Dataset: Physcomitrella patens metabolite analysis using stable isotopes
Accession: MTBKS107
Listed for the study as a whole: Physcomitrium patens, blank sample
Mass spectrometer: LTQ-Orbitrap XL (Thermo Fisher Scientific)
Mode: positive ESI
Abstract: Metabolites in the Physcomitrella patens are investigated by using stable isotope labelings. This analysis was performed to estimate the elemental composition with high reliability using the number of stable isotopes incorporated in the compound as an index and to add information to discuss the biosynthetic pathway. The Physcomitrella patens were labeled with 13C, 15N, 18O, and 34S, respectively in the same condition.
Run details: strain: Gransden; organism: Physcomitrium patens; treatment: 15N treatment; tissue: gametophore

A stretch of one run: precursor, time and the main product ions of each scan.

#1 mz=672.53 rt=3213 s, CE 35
# s, >25%
459.18
# m, 5-25%
654.79
# w, <5%
265.08 309.10 353.01 371.24 415.34 653.72

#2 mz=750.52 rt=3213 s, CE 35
# s, >25%
663.21
# m, 5-25%
607.15 669.36 700.57 701.60 731.67 732.37 733.56
# w, <5%
399.58 495.06 496.07 497.31 504.38 550.48 559.31 587.59 633.88 641.12 645.25 649.32 665.43 666.28 687.50 690.34 693.67 719.31

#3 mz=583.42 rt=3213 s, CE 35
# s, >25%
491.36 565.39
# m, 5-25%
207.00 221.35 223.35 247.15 275.31 311.21 359.44 375.34 377.33 403.22 415.25 425.54 437.92 477.40 489.99 509.69 523.42 547.44 564.77 566.33
# w, <5%
195.08 209.08 249.31 299.56 319.33 349.40 365.32 385.39 405.35 431.40 443.42 483.10 503.41 534.51

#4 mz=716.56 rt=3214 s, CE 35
# s, >25%
503.16
# m, 5-25%
699.21
# w, <5%
265.04 309.09 370.94 397.00 415.35 429.05 459.12 485.21 698.41

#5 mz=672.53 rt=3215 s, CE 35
# s, >25%
459.24
# m, 5-25%
654.64 655.26
# w, <5%
265.12 309.08 371.20 415.29 653.79

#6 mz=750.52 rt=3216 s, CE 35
# s, >25%
607.23 663.42
# m, 5-25%
479.66 495.34 496.33 497.30 682.47 701.25 732.42 733.14
# w, <5%
235.24 279.20 367.00 390.20 409.32 454.46 529.45 534.63 551.31 563.49 588.12 612.52 664.62 666.17 669.67 672.13 672.75 683.57 685.86 690.16 691.36 692.49 706.46 714.60 715.56 719.47

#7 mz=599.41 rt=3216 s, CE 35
# s, >25%
507.25 508.40 540.36 582.42
# m, 5-25%
209.19 213.26 221.30 222.22 223.29 233.15 235.38 247.20 263.37 275.24 299.36 300.30 349.18 351.68 365.33 366.21 371.21 374.30 377.36 380.64 392.32 399.49 426.44 442.42 493.44 494.48 520.17 539.29 551.15 564.44 567.57 581.80

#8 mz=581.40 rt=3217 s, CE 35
# s, >25%
491.35 565.40
# m, 5-25%
181.27 221.18 261.28 299.15 317.35 335.35 353.22 361.39 364.45 377.09 385.39 390.36 391.31 409.55 415.17 425.43 525.35
# w, <5%
197.21 199.28 208.92 225.18 247.29 301.39 327.30 347.17 387.28 389.35 443.30 503.51 509.44 523.59 527.32 547.57 551.60

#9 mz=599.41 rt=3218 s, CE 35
# s, >25%
221.19 507.34 581.41
# m, 5-25%
209.21 233.18 247.11 263.29 299.22 365.22 371.26 373.45 391.26 399.30 425.40 441.46 489.12 493.26 508.42 537.32 538.28 539.37 540.33 541.34 549.22 562.79 563.48 566.44 579.51 580.58 582.48
# w, <5%
207.18 223.19 281.22 401.32 419.20 431.43

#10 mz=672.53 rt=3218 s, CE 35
# s, >25%
459.25
# m, 5-25%
654.99
# w, <5%
371.28 415.36 654.26

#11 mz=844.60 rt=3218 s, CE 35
# s, >25%
665.46 730.60 825.53 826.79
# m, 5-25%
245.39 266.88 287.32 312.54 321.31 327.59 361.46 370.70 401.04 425.29 429.16 448.17 453.20 460.56 484.27 523.85 584.39 590.51 605.25 633.71 661.66 709.06 723.26 762.60 777.26 784.01 786.28 787.36 791.47 798.21 809.22 824.02

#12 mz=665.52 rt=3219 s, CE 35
# s, >25%
573.56 609.34 647.44
# m, 5-25%
267.21 269.20 285.37 287.14 339.40 359.18 361.21 363.30 377.42 461.42 539.44 553.20 555.49 581.49 591.56 608.36 619.36 620.32 629.53
# w, <5%
271.32 309.38 335.15 349.42 353.35 423.31 459.55 473.49 487.23 497.39 527.30 537.60 552.03 567.37

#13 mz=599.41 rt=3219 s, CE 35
# s, >25%
507.33 508.40 581.85 582.48
# m, 5-25%
181.12 187.53 203.21 221.24 222.18 233.34 234.29 255.28 273.34 275.41 281.28 347.27 359.78 361.14 365.10 366.17 378.29 383.37 390.39 391.65 392.30 413.49 420.47 426.49 432.03 442.46 520.38 539.61 540.38 541.39 551.05 564.35

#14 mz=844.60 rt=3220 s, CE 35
# s, >25%
361.35 665.44
# m, 5-25%
269.28 359.37 363.20 573.40 647.46 809.24 827.22
# w, <5%
271.19 285.32 287.19 523.29 527.45 555.71 581.52 825.53 826.41

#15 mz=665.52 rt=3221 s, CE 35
# s, >25%
573.55 609.37 647.59
# m, 5-25%
269.27 285.27 287.34 339.36 361.39 395.40 489.45 499.34 513.36 527.44 537.52 539.28 553.29 555.50 581.51 591.40 608.47 619.77 620.50 629.45 646.94
# w, <5%
267.29 271.25 321.36 353.37 359.28 363.36 409.24 449.35 471.43 487.28 551.76 637.40

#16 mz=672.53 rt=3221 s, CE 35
# s, >25%
459.19
# m, 5-25%
654.46 655.18
# w, <5%
220.99 265.16 309.21 352.98 371.25 415.22

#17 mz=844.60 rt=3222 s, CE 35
# s, >25%
274.33 296.09 313.28 361.43 362.58 445.24 503.13 528.45 603.57 664.47 665.72 683.42 740.55 785.48 787.37 809.64 810.50 826.68 827.39 828.61
# m, 5-25%
287.30 290.23 371.85 444.14 523.22 527.22 532.47 543.41 573.35 584.58 696.35 748.29 768.46 778.51 790.88 800.23

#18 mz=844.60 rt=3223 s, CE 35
# s, >25%
361.27 665.48
# m, 5-25%
269.26 287.34 363.33 555.49 573.44 647.52 664.85 809.37 827.23
# w, <5%
271.22 285.25 359.40 431.21 523.28 581.49 791.33 808.74 825.10 826.07

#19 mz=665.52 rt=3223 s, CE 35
# s, >25%
573.56 647.48
# m, 5-25%
269.28 285.31 287.30 361.27 363.39 553.35 555.55 581.50 591.44 608.29 609.36 620.41 629.57
# w, <5%
267.27 271.30 283.37 293.38 339.38 359.32 409.32 421.34 463.32 477.31 483.40 485.41 489.41 497.50 499.40 513.42 527.58 537.35 539.47 567.36 619.60

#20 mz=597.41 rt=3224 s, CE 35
# s, >25%
507.34 581.35
# m, 5-25%
197.18 203.19 221.19 233.26 365.23 371.14 377.37 391.31 425.43 441.46 489.39 539.32 563.51
# w, <5%
181.07 209.24 211.08 223.22 235.27 247.20 251.10 281.24 299.06 359.31 363.27 364.25 399.05 401.39 417.33 431.43 493.35 538.34 543.29 545.33 567.38

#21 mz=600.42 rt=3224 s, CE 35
# s, >25%
221.24 507.30 508.35 581.56 582.39
# m, 5-25%
185.18 207.38 208.31 209.28 222.32 233.21 234.25 237.26 247.25 251.24 255.12 270.16 271.25 286.19 287.32 299.34 360.31 363.31 364.36 365.33 372.44 377.21 383.32 391.36 392.36 439.46 520.33 540.34 544.33 564.38 567.62

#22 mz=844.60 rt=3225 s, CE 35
# s, >25%
364.21 445.48 497.34 666.71 753.37 759.69 809.87 810.52 827.70
# m, 5-25%
269.21 300.28 312.80 359.26 361.42 362.39 441.46 450.55 452.29 477.31 519.11 524.31 533.55 541.47 551.45 586.64 623.06 651.68 675.66 679.38 683.61 748.27 755.91 781.26 782.28 801.45 844.92

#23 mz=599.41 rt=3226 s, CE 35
# s, >25%
221.10 507.42 581.39 582.44
# m, 5-25%
197.15 203.14 209.24 233.18 235.17 247.15 259.18 263.30 281.42 299.26 365.23 371.31 373.28 377.31 389.28 391.29 399.11 419.36 431.43 441.35 493.13 506.80 508.42 537.38 538.32 539.34 563.34 564.34 580.65
# w, <5%
181.05 287.27 415.40

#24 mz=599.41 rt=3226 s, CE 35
# s, >25%
221.19 507.44 508.37 581.52 582.53
# m, 5-25%
203.18 207.17 209.30 211.12 222.18 233.31 234.17 237.23 247.33 255.38 273.23 281.25 285.25 286.21 298.23 299.22 347.29 352.45 365.32 383.29 391.40 442.44 493.33 494.43 520.39 526.33 540.40 541.44 563.54 564.36 567.30

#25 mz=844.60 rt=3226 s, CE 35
# s, >25%
269.20 361.39 665.54 809.39 825.56 826.51
# m, 5-25%
312.68 358.34 401.26 427.53 455.59 459.15 474.93 482.28 487.12 499.70 510.31 527.25 531.46 571.45 577.45 579.47 581.02 590.57 594.20 612.41 613.28 664.46 735.33 767.76 781.89 784.18 791.62 798.10 807.53 816.84

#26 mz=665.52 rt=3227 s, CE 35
# s, >25%
573.51 647.44
# m, 5-25%
285.35 287.22 359.29 361.32 363.35 463.50 489.54 513.40 553.47 555.46 567.49 581.43 591.42 609.29
# w, <5%
267.29 269.40 271.24 289.33 339.18 377.23 391.39 407.43 423.42 443.30 447.43 461.38 487.43 499.32 507.45 527.47 537.39 607.98 619.44 629.60

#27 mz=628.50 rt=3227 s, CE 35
# s, >25%
415.18
# m, 5-25%
610.95
# w, <5%
220.97 265.17 327.26 371.25 397.13

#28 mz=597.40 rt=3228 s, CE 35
# s, >25%
507.31 508.41 581.34
# m, 5-25%
207.17 209.28 221.19 223.22 233.15 235.22 247.06 273.26 275.31 281.32 285.32 299.18 359.23 364.31 365.26 371.15 377.25 391.21 399.24 401.45 415.36 441.26 489.23 493.31 538.38 539.29 563.41 582.39
# w, <5%
237.17 249.26 287.24 311.40 419.30

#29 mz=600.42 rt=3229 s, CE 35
# s, >25%
221.16 507.37 508.37 581.41 582.36
# m, 5-25%
203.24 207.12 209.26 222.14 225.25 233.12 235.25 237.24 247.30 255.27 263.30 287.33 299.37 313.39 359.25 360.43 364.29 365.26 373.47 377.36 378.35 383.35 391.27 392.43 441.21 490.52 493.27 494.36 520.29 563.47 564.47

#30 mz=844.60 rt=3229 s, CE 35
# s, >25%
289.21 359.08 361.24 521.07 547.34 665.37 773.41 791.39 808.45 809.16 826.48 827.48
# m, 5-25%
254.72 271.53 280.79 313.19 355.12 365.51 369.60 379.58 418.71 421.35 487.17 495.13 543.70 544.78 567.31 579.36 581.66 587.44 617.61 661.63 785.65 798.90 809.80 812.39
